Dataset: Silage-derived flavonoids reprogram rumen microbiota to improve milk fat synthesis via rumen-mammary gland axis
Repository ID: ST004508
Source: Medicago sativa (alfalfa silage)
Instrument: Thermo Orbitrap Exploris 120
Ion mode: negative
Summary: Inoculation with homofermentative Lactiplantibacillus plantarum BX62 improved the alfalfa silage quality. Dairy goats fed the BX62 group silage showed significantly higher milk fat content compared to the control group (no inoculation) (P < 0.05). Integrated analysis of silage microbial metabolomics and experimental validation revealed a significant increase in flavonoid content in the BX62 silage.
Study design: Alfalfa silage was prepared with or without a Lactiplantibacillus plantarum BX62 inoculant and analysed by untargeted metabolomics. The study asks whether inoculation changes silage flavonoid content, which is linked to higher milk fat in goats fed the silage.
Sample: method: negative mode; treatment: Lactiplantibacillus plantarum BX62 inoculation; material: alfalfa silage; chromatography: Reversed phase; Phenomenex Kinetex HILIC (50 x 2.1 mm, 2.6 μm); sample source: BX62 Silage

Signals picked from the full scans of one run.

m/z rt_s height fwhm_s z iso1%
203.0817 180 3.4e7 7 1 12
565.1557 180 8.4e6 5 1 35
275.0662 180 3.5e7 10 1 15
405.1749 180 9.8e6 3 1 16
204.0657 181 4.5e7 3 1 12
405.1539 181 1.1e7 3 1 26
193.0498 181 4.2e7 3 1 10
173.0811 181 1.3e7 3 1 10
623.1234 181 2.2e7 3 1 29
221.0844 181 8.2e6 5 - -
285.1696 182 1.5e7 4 1 15
491.1752 182 1.2e7 4 1 23
153.0186 183 7.7e8 6 1 8
789.2219 183 9.0e7 4 1 40
261.1332 183 1.2e7 3 1 13
433.1698 183 1.2e7 3 1 24
329.0267 183 1.2e7 5 1 14
623.1595 183 4.6e7 3 1 31
301.0342 183 2.6e7 3 1 16
259.1540 183 1.6e7 3 1 13
421.0761 183 1.1e7 5 2 45
159.1019 183 9.7e6 3 1 8
515.1177 184 7.6e7 8 1 25
353.0863 184 2.7e7 4 1 17
345.1077 184 1.0e7 4 1 17
513.1962 184 8.5e6 3 1 27
257.0551 184 3.5e7 4 2 28
101.0604 184 9.3e6 3 - -
315.1800 185 1.4e7 4 1 17
443.0891 185 6.9e7 4 2 44
239.1279 185 5.7e7 4 1 15
887.1857 185 3.9e7 4 1 47
203.1280 185 2.1e7 3 1 11
275.1026 185 9.6e6 3 1 16
555.2218 186 1.4e7 4 1 35
406.0707 186 1.2e7 4 2 43
387.1644 186 9.3e6 3 1 20
481.0760 186 9.6e6 3 1 28
325.0917 186 3.6e7 4 1 15
357.1328 186 2.2e7 3 1 22
471.0840 187 4.5e7 4 2 47
217.1072 187 3.1e7 4 1 10
491.1754 188 2.3e7 3 1 22
361.1643 188 1.8e7 3 1 23
319.2114 188 1.3e7 6 1 17
593.1493 188 1.3e7 5 1 35
505.0970 188 1.5e8 4 1 26
516.0997 188 1.5e8 5 2 54
359.1485 188 1.4e7 4 1 23
607.1286 188 1.3e7 3 1 29
1033.2065 188 1.1e7 4 1 53
409.0431 188 9.8e6 4 1 18
621.1804 188 9.4e6 3 1 37
333.0603 188 9.0e6 3 1 20
329.1382 188 1.8e7 4 1 21
387.1313 188 8.2e6 6 1 15
271.1541 189 3.3e7 9 1 16
499.1442 189 1.0e7 4 1 29
361.2216 189 5.1e7 6 1 20
261.1333 189 1.0e7 5 1 15
428.0839 190 8.1e7 6 2 43
229.1436 190 5.7e7 3 1 13
551.1388 190 1.5e7 3 1 26
317.1131 190 1.5e7 3 1 17
292.1213 190 1.4e7 3 1 14
513.1960 190 6.8e7 3 1 27
857.1753 190 5.4e7 5 1 44
1003.1962 190 1.5e7 5 1 49
501.0947 190 1.7e8 5 2 47
447.0918 191 2.8e7 3 1 24
583.2168 191 2.5e7 3 1 34
217.1436 191 1.3e7 3 1 12
283.0847 191 1.3e7 7 1 11
317.0655 191 1.1e7 3 1 18
585.2324 191 1.0e7 4 1 32
185.0812 191 2.0e7 3 1 10
563.1388 191 1.4e7 4 1 30
399.0784 191 1.1e7 10 2 36
403.1594 192 1.9e7 3 1 19
287.1488 192 3.7e8 3 1 16
736.3318 192 8.5e6 3 2 72
632.2846 192 1.5e7 3 2 65
359.2061 192 1.2e7 15 - -
373.1277 192 8.8e6 3 1 23
486.0894 193 1.3e8 7 2 48
241.1072 193 3.2e7 3 1 13
334.1682 193 2.1e7 3 1 17
281.1384 193 1.5e7 5 - -
973.1859 193 1.3e7 7 1 48
231.1229 193 3.4e7 2 1 13
403.1747 193 1.8e7 3 1 22
567.1338 193 1.4e7 3 1 27
320.0996 193 9.0e6 4 2 31
621.1441 193 8.2e6 3 1 30
413.0787 194 7.6e7 9 2 44
176.0679 194 1.6e7 2 1 9
827.1650 194 4.7e7 4 1 37
641.2062 194 3.3e7 4 1 36
329.0900 194 3.1e7 4 1 12
353.1016 194 1.1e7 3 1 20
